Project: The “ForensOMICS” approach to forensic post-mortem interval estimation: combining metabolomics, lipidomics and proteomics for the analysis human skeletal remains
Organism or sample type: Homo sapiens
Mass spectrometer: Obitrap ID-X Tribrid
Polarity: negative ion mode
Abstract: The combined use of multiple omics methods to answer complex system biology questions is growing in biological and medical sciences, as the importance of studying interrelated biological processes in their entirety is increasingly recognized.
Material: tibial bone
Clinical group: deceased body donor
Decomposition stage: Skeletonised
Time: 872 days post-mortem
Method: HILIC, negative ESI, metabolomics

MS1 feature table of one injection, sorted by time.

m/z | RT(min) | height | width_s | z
809.639 | 2.31 | 1.0e5 | 4 | 1
823.655 | 2.31 | 1.0e5 | 5 | -
1039.797 | 2.31 | 8.8e4 | 3 | -
392.246 | 2.31 | 8.0e4 | 3 | -
401.301 | 2.31 | 7.8e4 | 7 | -
429.263 | 2.31 | 7.6e4 | 4 | -
438.288 | 2.31 | 7.5e4 | 3 | -
566.368 | 2.31 | 6.9e4 | 6 | -
434.325 | 2.31 | 6.6e4 | 7 | -
761.638 | 2.31 | 6.6e4 | 7 | -
416.279 | 2.31 | 5.3e4 | 6 | -
564.460 | 2.31 | 4.8e4 | 7 | -
918.671 | 2.31 | 4.5e4 | 5 | -
773.592 | 2.32 | 2.7e5 | 5 | 1
363.289 | 2.32 | 2.6e5 | 6 | -
731.545 | 2.32 | 1.9e5 | 6 | 1
722.569 | 2.32 | 1.7e5 | 5 | -
463.206 | 2.32 | 1.6e5 | 6 | -
369.157 | 2.32 | 1.3e5 | 14 | -
352.292 | 2.32 | 1.0e5 | 10 | -
522.414 | 2.32 | 9.7e4 | 7 | -
501.379 | 2.32 | 6.7e4 | 6 | -
692.476 | 2.32 | 5.9e4 | 6 | -
475.341 | 2.32 | 5.8e4 | 10 | -
653.439 | 2.32 | 4.9e4 | 4 | -
634.432 | 2.32 | 4.4e4 | 6 | -
443.311 | 2.33 | 2.7e5 | 9 | -
437.362 | 2.33 | 2.2e5 | 14 | -
712.589 | 2.33 | 1.7e5 | 9 | 1
708.553 | 2.33 | 1.2e5 | 3 | 1
507.119 | 2.33 | 1.1e5 | 5 | -
626.368 | 2.33 | 1.0e5 | 5 | 1
494.420 | 2.33 | 1.0e5 | 6 | -
702.503 | 2.33 | 7.9e4 | 3 | -
496.399 | 2.33 | 6.9e4 | 7 | -
729.525 | 2.33 | 6.2e4 | 6 | -
365.205 | 2.33 | 5.8e4 | 3 | -
525.377 | 2.33 | 5.1e4 | 9 | -
430.307 | 2.34 | 3.3e5 | 8 | -
400.297 | 2.34 | 2.2e5 | 8 | -
363.208 | 2.34 | 1.5e5 | 3 | -
448.272 | 2.34 | 8.4e4 | 4 | -
507.415 | 2.34 | 7.5e4 | 8 | -
586.248 | 2.34 | 6.8e4 | 4 | -
440.337 | 2.35 | 3.1e5 | 8 | -
388.297 | 2.35 | 2.4e5 | 6 | 1
479.311 | 2.35 | 1.1e5 | 7 | -
452.291 | 2.35 | 7.7e4 | 5 | -
657.425 | 2.36 | 2.5e5 | 14 | 1
448.303 | 2.36 | 2.2e5 | 9 | -
555.444 | 2.36 | 2.1e5 | 10 | 1
653.497 | 2.36 | 2.0e5 | 21 | -
675.483 | 2.36 | 1.9e5 | 10 | -
524.430 | 2.36 | 1.8e5 | 7 | -
424.349 | 2.36 | 1.6e5 | 14 | -
408.310 | 2.36 | 1.5e5 | 20 | -
723.575 | 2.36 | 1.5e5 | 5 | -
418.261 | 2.36 | 1.4e5 | 5 | -
354.309 | 2.36 | 1.2e5 | 6 | -
630.441 | 2.36 | 1.1e5 | 14 | -
436.297 | 2.36 | 1.0e5 | 5 | -
565.366 | 2.36 | 9.9e4 | 11 | -
396.318 | 2.36 | 9.5e4 | 6 | -
478.352 | 2.36 | 9.0e4 | 10 | -
671.484 | 2.36 | 8.6e4 | 10 | -
398.281 | 2.36 | 7.6e4 | 3 | -
455.372 | 2.36 | 7.3e4 | 6 | -
425.301 | 2.36 | 6.9e4 | 10 | -
772.482 | 2.36 | 6.8e4 | 13 | -
395.264 | 2.36 | 6.7e4 | 5 | -
545.360 | 2.36 | 6.6e4 | 4 | -
642.377 | 2.36 | 4.8e4 | 9 | -
457.327 | 2.37 | 2.5e5 | 9 | 1
431.312 | 2.37 | 1.8e5 | 10 | -
521.431 | 2.37 | 1.7e5 | 7 | -
775.655 | 2.37 | 1.2e5 | 3 | 1
566.476 | 2.37 | 1.2e5 | 7 | -
627.436 | 2.37 | 1.2e5 | 6 | -
654.458 | 2.37 | 7.8e4 | 8 | -
1049.003 | 2.37 | 4.6e4 | 4 | -
789.670 | 2.38 | 1.8e5 | 5 | -
409.294 | 2.38 | 1.7e5 | 8 | -
511.308 | 2.38 | 1.2e5 | 9 | -
747.461 | 2.38 | 9.8e4 | 8 | -
644.435 | 2.38 | 8.1e4 | 9 | -
391.251 | 2.38 | 7.9e4 | 10 | -
652.443 | 2.38 | 7.5e4 | 8 | -
390.295 | 2.38 | 6.5e4 | 6 | -
447.062 | 2.39 | 2.6e5 | 5 | 1
602.440 | 2.39 | 1.8e5 | 19 | -
718.415 | 2.39 | 1.3e5 | 3 | -
441.339 | 2.39 | 9.5e4 | 6 | -
451.308 | 2.39 | 9.2e4 | 13 | -
530.306 | 2.39 | 9.2e4 | 7 | -
731.438 | 2.39 | 8.0e4 | 21 | -
841.693 | 2.39 | 7.3e4 | 6 | -
394.261 | 2.40 | 2.9e5 | 19 | -
579.383 | 2.40 | 2.7e5 | 10 | 1
674.481 | 2.40 | 2.5e5 | 6 | -
421.104 | 2.40 | 2.4e5 | 6 | -
508.347 | 2.40 | 1.7e5 | 8 | -
901.674 | 2.40 | 5.5e4 | 5 | -
691.395 | 2.41 | 2.0e5 | 5 | 1
616.432 | 2.41 | 1.9e5 | 5 | 1
733.134 | 2.41 | 1.5e5 | 6 | 1
519.367 | 2.41 | 1.3e5 | 9 | -
643.452 | 2.41 | 1.1e5 | 5 | -
790.673 | 2.41 | 9.7e4 | 3 | -
574.393 | 2.41 | 9.1e4 | 6 | -
352.169 | 2.41 | 7.3e4 | 6 | -
371.259 | 2.41 | 5.8e4 | 8 | -
419.106 | 2.42 | 2.1e5 | 6 | -
432.306 | 2.42 | 1.1e5 | 12 | -
840.691 | 2.42 | 1.1e5 | 5 | -
387.143 | 2.42 | 1.0e5 | 6 | -
439.282 | 2.42 | 9.7e4 | 7 | -
568.434 | 2.42 | 8.5e4 | 18 | -
625.422 | 2.42 | 7.2e4 | 7 | -
725.573 | 2.42 | 6.4e4 | 5 | -
466.352 | 2.43 | 3.4e5 | 5 | 1
592.492 | 2.43 | 3.3e5 | 10 | -
536.401 | 2.43 | 3.2e5 | 12 | -
550.482 | 2.43 | 3.1e5 | 6 | 1
409.330 | 2.43 | 2.7e5 | 9 | -
404.290 | 2.43 | 2.7e5 | 7 | -
757.598 | 2.43 | 2.5e5 | 5 | 1
654.495 | 2.43 | 2.4e5 | 5 | -
402.313 | 2.43 | 2.4e5 | 8 | 1
668.544 | 2.43 | 2.4e5 | 11 | 1
493.400 | 2.43 | 2.3e5 | 5 | 1
444.277 | 2.43 | 2.2e5 | 5 | -
919.685 | 2.43 | 2.2e5 | 31 | -
445.328 | 2.43 | 2.0e5 | 6 | -
447.346 | 2.43 | 1.9e5 | 6 | -
481.329 | 2.43 | 1.8e5 | 10 | -
922.704 | 2.43 | 1.8e5 | 18 | -
937.696 | 2.43 | 1.7e5 | 21 | -
397.305 | 2.43 | 1.7e5 | 7 | -
423.101 | 2.43 | 1.5e5 | 5 | -
573.391 | 2.43 | 1.4e5 | 7 | -
730.437 | 2.43 | 1.4e5 | 5 | -
497.383 | 2.43 | 1.4e5 | 11 | -
474.287 | 2.43 | 1.4e5 | 6 | -
493.313 | 2.43 | 1.3e5 | 3 | -
610.374 | 2.43 | 1.2e5 | 6 | -
547.376 | 2.43 | 1.2e5 | 6 | -
420.305 | 2.43 | 1.2e5 | 3 | -
385.145 | 2.43 | 1.1e5 | 5 | -
385.331 | 2.43 | 1.0e5 | 9 | -
351.166 | 2.43 | 1.0e5 | 5 | -
683.528 | 2.43 | 1.0e5 | 12 | -
653.404 | 2.43 | 9.7e4 | 6 | -
353.163 | 2.43 | 8.5e4 | 5 | -
451.377 | 2.43 | 8.2e4 | 12 | -
741.624 | 2.43 | 7.8e4 | 8 | -
681.444 | 2.43 | 7.7e4 | 5 | -
805.621 | 2.43 | 7.5e4 | 20 | -
476.372 | 2.43 | 7.3e4 | 17 | -
542.420 | 2.43 | 7.3e4 | 6 | -
597.455 | 2.43 | 7.0e4 | 10 | -
540.329 | 2.43 | 6.5e4 | 5 | -
592.423 | 2.43 | 6.0e4 | 5 | -
436.378 | 2.44 | 1.9e5 | 5 | 1
578.441 | 2.44 | 1.4e5 | 23 | -
548.466 | 2.44 | 7.7e4 | 6 | -
575.392 | 2.44 | 7.7e4 | 8 | -
450.357 | 2.45 | 2.8e5 | 6 | -
411.321 | 2.45 | 1.6e5 | 4 | -
614.500 | 2.45 | 1.3e5 | 10 | -
665.461 | 2.45 | 1.2e5 | 17 | -
435.310 | 2.45 | 1.2e5 | 14 | -
501.176 | 2.45 | 1.2e5 | 4 | -
476.334 | 2.45 | 1.1e5 | 8 | -
642.446 | 2.45 | 1.1e5 | 8 | -
666.463 | 2.45 | 9.1e4 | 10 | -
587.476 | 2.45 | 6.3e4 | 6 | -
415.341 | 2.45 | 3.4e5 | 5 | -
686.571 | 2.45 | 3.2e5 | 3 | 1
604.456 | 2.45 | 3.1e5 | 13 | -
369.239 | 2.45 | 2.8e5 | 12 | -
483.330 | 2.45 | 2.5e5 | 19 | -
659.399 | 2.45 | 2.4e5 | 30 | -
399.310 | 2.45 | 1.9e5 | 6 | -
536.430 | 2.45 | 1.8e5 | 11 | -
783.615 | 2.45 | 1.8e5 | 6 | -
485.346 | 2.45 | 1.8e5 | 9 | -
648.447 | 2.45 | 1.7e5 | 9 | -
677.552 | 2.45 | 1.5e5 | 5 | -
541.399 | 2.45 | 1.5e5 | 5 | -
647.451 | 2.45 | 1.5e5 | 16 | -
411.346 | 2.45 | 1.4e5 | 19 | -
382.331 | 2.45 | 1.4e5 | 9 | -
567.423 | 2.45 | 1.2e5 | 8 | -
655.497 | 2.45 | 1.1e5 | 11 | -
507.193 | 2.45 | 1.0e5 | 3 | -
560.429 | 2.45 | 9.7e4 | 8 | -
638.463 | 2.45 | 9.6e4 | 12 | -
564.390 | 2.45 | 6.5e4 | 6 | -
602.368 | 2.46 | 3.1e5 | 4 | 1
439.206 | 2.46 | 2.7e5 | 4 | 1
